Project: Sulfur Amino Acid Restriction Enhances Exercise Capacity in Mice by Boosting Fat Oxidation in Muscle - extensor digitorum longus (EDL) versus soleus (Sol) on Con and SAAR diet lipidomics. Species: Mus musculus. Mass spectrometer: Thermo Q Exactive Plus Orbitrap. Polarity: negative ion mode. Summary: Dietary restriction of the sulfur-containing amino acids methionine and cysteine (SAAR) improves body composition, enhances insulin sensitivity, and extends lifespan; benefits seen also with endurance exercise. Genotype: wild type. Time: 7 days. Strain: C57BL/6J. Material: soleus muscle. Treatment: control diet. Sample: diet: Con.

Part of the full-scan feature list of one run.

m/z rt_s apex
314.043 584 5.5e5
478.052 584 4.8e5
731.426 584 4.6e5
493.298 584 2.8e5
397.332 584 2.3e5
413.142 584 1.9e5
834.464 584 1.6e5
488.098 584 1.5e5
418.275 584 1.5e5
387.291 584 1.5e5
500.136 584 1.4e5
871.517 584 1.4e5
311.151 584 1.1e5
541.426 585 8.3e5
289.217 585 6.5e5
477.224 585 5.1e5
923.378 585 4.4e5
313.080 585 4.0e5
633.450 585 3.8e5
389.291 585 3.2e5
223.028 585 3.2e5
771.469 585 2.6e5
544.421 585 2.2e5
852.503 585 2.2e5
355.322 585 1.4e5
453.179 585 1.3e5
515.301 585 1.2e5
229.144 585 1.0e5
425.231 585 1.0e5
563.409 587 6.1e5
458.085 587 3.0e5
379.247 587 2.9e5
645.411 587 1.7e5
645.130 587 1.6e5
221.889 587 1.5e5
869.502 587 1.3e5
583.458 587 1.2e5
451.343 587 1.1e5
449.327 587 1.1e5
559.226 587 1.0e5
927.812 588 2.0e5
523.437 588 1.5e5
477.394 588 1.4e5
391.208 588 1.1e5
273.135 588 1.1e5
327.126 588 1.1e5
464.314 589 7.6e5
733.566 589 3.0e5
685.396 589 2.9e5
701.391 589 1.9e5
551.408 589 1.6e5
553.227 589 1.4e5
337.237 589 1.3e5
471.332 589 1.1e5
479.411 591 3.2e5
857.573 591 1.3e5
467.279 591 1.1e5
534.070 592 5.6e5
760.585 592 4.6e5
757.610 592 4.2e5
415.307 592 2.8e5
669.510 592 2.4e5
719.427 592 2.3e5
973.630 592 2.0e5
569.458 592 1.3e5
298.193 592 1.3e5
489.097 592 1.2e5
591.441 592 1.2e5
613.396 592 1.0e5
236.105 594 2.6e5
256.822 594 1.3e5
255.197 594 1.2e5
657.510 594 1.2e5
722.274 594 1.1e5
507.311 594 1.1e5
313.046 595 9.2e5
687.411 595 1.4e5
453.359 595 1.3e5
656.393 595 1.1e5
373.275 595 1.1e5
350.176 596 3.6e5
386.195 596 3.3e5
383.317 596 3.3e5
439.379 596 2.7e5
864.561 596 2.0e5
551.431 596 1.2e5
437.192 596 1.0e5
993.860 598 7.6e5
409.369 598 6.5e5
301.045 598 4.9e5
848.566 598 1.8e5
491.410 598 1.7e5
670.408 598 1.3e5
524.067 598 1.1e5
530.197 599 3.3e5
359.177 599 3.2e5
302.390 599 2.1e5
819.649 599 2.0e5
840.478 599 2.0e5
464.056 599 1.9e5
